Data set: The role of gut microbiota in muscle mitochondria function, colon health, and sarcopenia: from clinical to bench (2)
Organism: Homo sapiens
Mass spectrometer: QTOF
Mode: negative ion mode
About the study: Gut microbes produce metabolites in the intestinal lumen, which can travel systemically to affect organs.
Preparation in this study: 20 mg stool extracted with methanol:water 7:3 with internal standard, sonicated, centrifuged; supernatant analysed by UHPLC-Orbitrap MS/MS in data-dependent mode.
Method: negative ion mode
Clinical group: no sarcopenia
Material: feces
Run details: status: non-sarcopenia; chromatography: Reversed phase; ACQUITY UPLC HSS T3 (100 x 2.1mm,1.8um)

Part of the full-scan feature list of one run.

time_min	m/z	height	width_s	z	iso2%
0.16	605.884	2.5e2	7	-	-
0.32	447.916	2.5e2	4	-	-
0.56	103.977	3.5e2	4	-	-
0.61	628.872	3.3e2	6	-	-
0.63	605.886	2.6e2	7	-	-
0.69	429.121	9.4e2	1	-	-
0.69	286.002	8.8e2	1	-	-
0.69	207.967	8.7e2	2	-	-
0.69	301.978	8.1e2	3	-	-
0.69	130.943	8.1e2	2	-	-
0.69	318.052	6.7e2	3	-	-
0.69	161.011	5.0e2	3	-	-
0.69	173.962	4.5e2	3	-	-
0.69	243.075	8.3e2	2	-	-
0.69	481.956	6.2e2	2	-	-
0.69	305.022	6.2e2	2	-	-
0.69	383.979	6.0e2	2	-	-
0.69	467.087	5.0e2	2	-	-
0.69	399.955	4.4e2	2	-	-
0.69	162.940	3.6e2	2	-	-
0.70	636.967	9.3e2	3	1	47
0.70	576.958	7.8e2	2	-	-
0.70	418.972	7.8e2	2	-	-
0.70	560.984	7.7e2	2	-	-
0.70	238.993	7.2e2	2	-	-
0.70	718.970	5.8e2	2	-	-
0.70	367.030	5.4e2	3	-	-
0.70	158.990	4.7e2	2	-	-
0.70	545.010	4.6e2	2	-	-
0.70	402.999	4.2e2	2	-	-
0.70	173.104	4.2e2	2	-	-
0.70	273.094	3.8e2	2	-	-
0.71	159.965	9.3e2	3	-	-
0.71	434.947	7.0e2	2	-	-
0.71	450.950	4.4e2	2	-	-
0.71	320.962	4.0e2	3	-	-
0.71	541.988	3.2e2	2	-	-
0.72	366.032	7.9e2	3	-	-
0.72	374.905	7.2e2	4	-	-
0.72	369.112	7.0e2	3	-	-
0.72	385.087	6.9e2	3	-	-
0.72	358.931	6.3e2	3	-	-
0.72	292.904	5.9e2	3	-	-
0.72	288.111	4.6e2	5	-	-
0.72	97.960	4.3e2	2	-	-
0.72	336.940	4.2e2	3	-	-
0.72	317.146	3.9e2	3	-	-
0.72	342.957	3.9e2	2	-	-
0.72	194.989	3.6e2	2	-	-
0.73	317.054	9.2e2	2	-	-
0.73	275.125	6.9e2	2	-	-
0.73	289.107	3.5e2	3	-	-
0.74	118.969	7.1e2	3	-	-
0.74	203.056	4.0e2	2	-	-
0.74	119.947	8.7e2	2	-	-
0.74	458.060	7.8e2	2	-	-
0.74	195.051	6.4e2	2	-	-
0.74	421.065	3.6e2	2	-	-
0.75	227.023	1.0e3	2	-	-
0.75	379.082	7.6e2	2	-	-
0.75	110.985	7.5e2	3	-	-
0.75	206.007	7.1e2	3	-	-
0.75	221.984	4.7e2	3	-	-
0.75	134.944	3.9e2	3	-	-
0.75	180.976	3.3e2	2	-	-
0.75	168.029	3.2e2	3	-	-
0.76	274.958	7.7e2	3	-	-
0.76	258.984	6.2e2	3	-	-
0.76	132.991	6.1e2	2	-	-
0.76	347.033	5.8e2	5	-	-
0.76	372.936	4.4e2	4	-	-
0.76	135.920	3.9e2	2	-	-
0.76	126.004	3.9e2	5	-	-
0.77	132.947	1.0e3	4	-	-
0.77	312.053	9.3e2	4	-	-
0.77	472.968	7.4e2	2	-	-
0.77	228.035	6.5e2	4	-	-
0.77	262.073	5.7e2	3	-	-
0.77	278.052	5.6e2	2	-	-
0.77	261.048	5.0e2	3	-	-
0.77	171.015	4.5e2	2	-	-
0.77	454.938	4.2e2	3	-	-
0.77	184.002	3.4e2	2	-	-
0.78	186.017	9.0e2	3	-	-
0.78	328.029	7.1e2	4	-	-
0.78	220.996	6.7e2	4	-	-
0.78	426.006	4.7e2	2	-	-
0.79	418.973	9.9e2	2	-	-
0.79	352.945	9.4e2	2	-	-
0.79	254.967	6.7e2	2	-	-
0.79	218.039	6.0e2	2	-	-
0.79	187.010	5.6e2	5	-	-
0.79	243.075	5.4e2	2	-	-
0.79	194.997	4.7e2	7	-	-
0.79	385.087	3.1e2	2	-	-
0.79	354.045	8.6e2	2	-	-
0.79	454.035	7.7e2	2	-	-
0.79	244.068	7.0e2	2	-	-
0.79	174.993	3.3e2	2	-	-
0.80	272.045	9.8e2	2	-	-
